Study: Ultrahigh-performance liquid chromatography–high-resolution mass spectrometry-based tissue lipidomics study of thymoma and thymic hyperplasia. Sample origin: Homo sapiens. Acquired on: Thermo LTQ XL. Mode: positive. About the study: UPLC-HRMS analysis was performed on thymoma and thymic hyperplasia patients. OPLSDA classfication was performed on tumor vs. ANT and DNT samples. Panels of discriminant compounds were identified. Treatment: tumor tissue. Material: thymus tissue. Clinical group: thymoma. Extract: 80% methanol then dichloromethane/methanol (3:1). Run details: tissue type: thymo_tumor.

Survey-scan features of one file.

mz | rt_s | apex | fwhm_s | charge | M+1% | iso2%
399.393 | 69 | 1.9e4 | 4 | - | - | -
384.346 | 69 | 1.8e4 | 25 | - | - | -
834.582 | 69 | 1.6e4 | 6 | 1 | 52 | -
350.277 | 69 | 1.5e4 | 5 | - | - | -
700.451 | 69 | 1.1e4 | 5 | - | - | -
652.379 | 69 | 1.0e4 | 8 | - | - | -
237.091 | 69 | 7.8e4 | 9 | - | - | -
399.368 | 69 | 6.5e4 | 4 | - | - | -
177.033 | 69 | 5.5e4 | 9 | - | - | -
115.122 | 69 | 5.4e4 | 7 | - | - | -
130.158 | 69 | 3.5e4 | 8 | - | - | -
540.444 | 69 | 3.5e4 | 8 | 1 | 22 | -
452.393 | 69 | 3.1e4 | 7 | 1 | 18 | -
638.400 | 69 | 2.5e4 | 5 | 1 | 23 | -
311.012 | 69 | 2.0e4 | 9 | - | - | -
313.284 | 69 | 1.8e4 | 7 | - | - | -
436.340 | 69 | 1.6e4 | 5 | - | - | -
186.043 | 69 | 1.5e4 | 9 | - | - | -
623.450 | 69 | 1.5e4 | 4 | 2 | 64 | -
274.268 | 69 | 1.5e4 | 18 | - | - | -
145.169 | 69 | 1.4e4 | 8 | - | - | -
580.335 | 69 | 1.1e4 | 5 | - | - | -
184.180 | 69 | 1.1e4 | 15 | - | - | -
116.143 | 69 | 1.0e4 | 9 | - | - | -
535.517 | 70 | 3.2e4 | 3 | - | - | -
392.266 | 70 | 1.7e4 | 8 | - | - | -
139.122 | 70 | 1.6e4 | 9 | - | - | -
167.012 | 70 | 1.0e4 | 9 | - | - | -
511.518 | 71 | 1.1e5 | 3 | - | - | -
622.405 | 71 | 7.2e4 | 9 | - | - | -
283.274 | 71 | 3.6e4 | 5 | 1 | 10 | -
408.367 | 71 | 1.9e4 | 10 | - | - | -
457.347 | 71 | 1.3e4 | 7 | - | - | -
506.418 | 71 | 1.0e4 | 6 | 1 | 38 | -
393.205 | 72 | 4.5e4 | 5 | - | - | -
273.290 | 72 | 2.6e4 | 7 | - | - | -
1025.652 | 72 | 1.8e4 | 8 | 1 | 59 | -
144.101 | 72 | 1.1e4 | 9 | - | - | -
524.342 | 72 | 1.1e4 | 7 | - | - | -
413.322 | 72 | 9.9e3 | 10 | - | - | -
425.372 | 73 | 6.7e4 | 6 | 1 | 26 | -
561.534 | 73 | 6.0e4 | 7 | 1 | 24 | 63
546.351 | 73 | 4.3e4 | 7 | 1 | 25 | -
230.248 | 73 | 4.2e4 | 10 | - | - | -
278.245 | 73 | 3.1e4 | 4 | - | - | -
371.100 | 73 | 1.3e4 | 7 | - | - | -
383.362 | 73 | 1.1e4 | 9 | - | - | -
1047.731 | 74 | 6.0e4 | 6 | 1 | 60 | 16
158.964 | 74 | 3.4e4 | 7 | - | - | -
623.409 | 74 | 1.9e4 | 13 | - | - | -
282.260 | 74 | 1.6e4 | 9 | - | - | -
448.183 | 74 | 1.6e4 | 7 | - | - | -
398.434 | 74 | 1.3e4 | 6 | - | - | -
1031.699 | 74 | 1.2e4 | 6 | 1 | 77 | -
710.568 | 74 | 1.1e4 | 7 | - | - | -
144.102 | 74 | 1.1e4 | 7 | - | - | -
502.360 | 74 | 1.1e4 | 7 | - | - | -
550.385 | 75 | 4.4e4 | 9 | 1 | 31 | -
166.086 | 75 | 4.0e4 | 14 | - | - | -
938.572 | 75 | 1.6e4 | 6 | - | - | -
459.356 | 75 | 1.3e4 | 8 | - | - | -
327.336 | 76 | 5.5e4 | 18 | 1 | 18 | -
300.289 | 76 | 4.6e4 | 10 | 1 | 16 | -
318.299 | 76 | 3.9e4 | 27 | - | - | -
664.415 | 76 | 3.5e4 | 6 | 1 | 30 | -
524.386 | 76 | 2.6e4 | 8 | - | - | -
524.351 | 76 | 2.5e4 | 9 | - | - | -
650.436 | 76 | 2.3e4 | 7 | 1 | 45 | -
623.527 | 76 | 2.2e4 | 9 | 1 | 34 | -
411.356 | 76 | 2.0e4 | 6 | 1 | 26 | -
648.420 | 76 | 2.0e4 | 6 | 1 | 36 | -
674.435 | 76 | 2.0e4 | 7 | 1 | 48 | -
128.070 | 76 | 1.9e4 | 5 | - | - | -
274.280 | 76 | 1.4e4 | 15 | - | - | -
794.966 | 76 | 1.1e4 | 13 | - | - | -
1006.690 | 76 | 1.0e4 | 6 | - | - | -
120.065 | 76 | 1.0e4 | 7 | - | - | -
1005.682 | 76 | 1.0e4 | 7 | - | - | -
429.195 | 76 | 1.0e4 | 20 | - | - | -
320.234 | 77 | 9.6e4 | 7 | 1 | 10 | -
665.574 | 77 | 2.6e4 | 8 | 1 | 34 | -
564.578 | 77 | 1.9e4 | 6 | - | - | -
198.743 | 77 | 1.7e4 | 12 | - | - | -
437.371 | 77 | 1.6e4 | 7 | - | - | -
366.230 | 77 | 1.3e4 | 13 | - | - | -
140.889 | 77 | 1.2e4 | 7 | - | - | -
282.265 | 78 | 2.7e4 | 6 | - | - | -
563.509 | 78 | 2.5e4 | 7 | 1 | 41 | -
282.294 | 78 | 2.0e4 | 6 | - | - | -
458.304 | 78 | 1.5e4 | 18 | 1 | 31 | -
282.299 | 78 | 1.5e4 | 5 | - | - | -
282.267 | 78 | 1.4e4 | 7 | - | - | -
304.270 | 78 | 1.2e4 | 6 | - | - | -
318.239 | 78 | 1.2e4 | 16 | - | - | -
812.539 | 78 | 1.1e4 | 7 | 1 | 51 | -
504.307 | 78 | 9.8e3 | 8 | - | - | -
147.112 | 79 | 6.3e4 | 41 | - | - | -
353.265 | 79 | 4.9e4 | 5 | 1 | 18 | -
437.192 | 79 | 4.3e4 | 13 | - | - | -
917.783 | 79 | 3.5e4 | 6 | 1 | 55 | 23
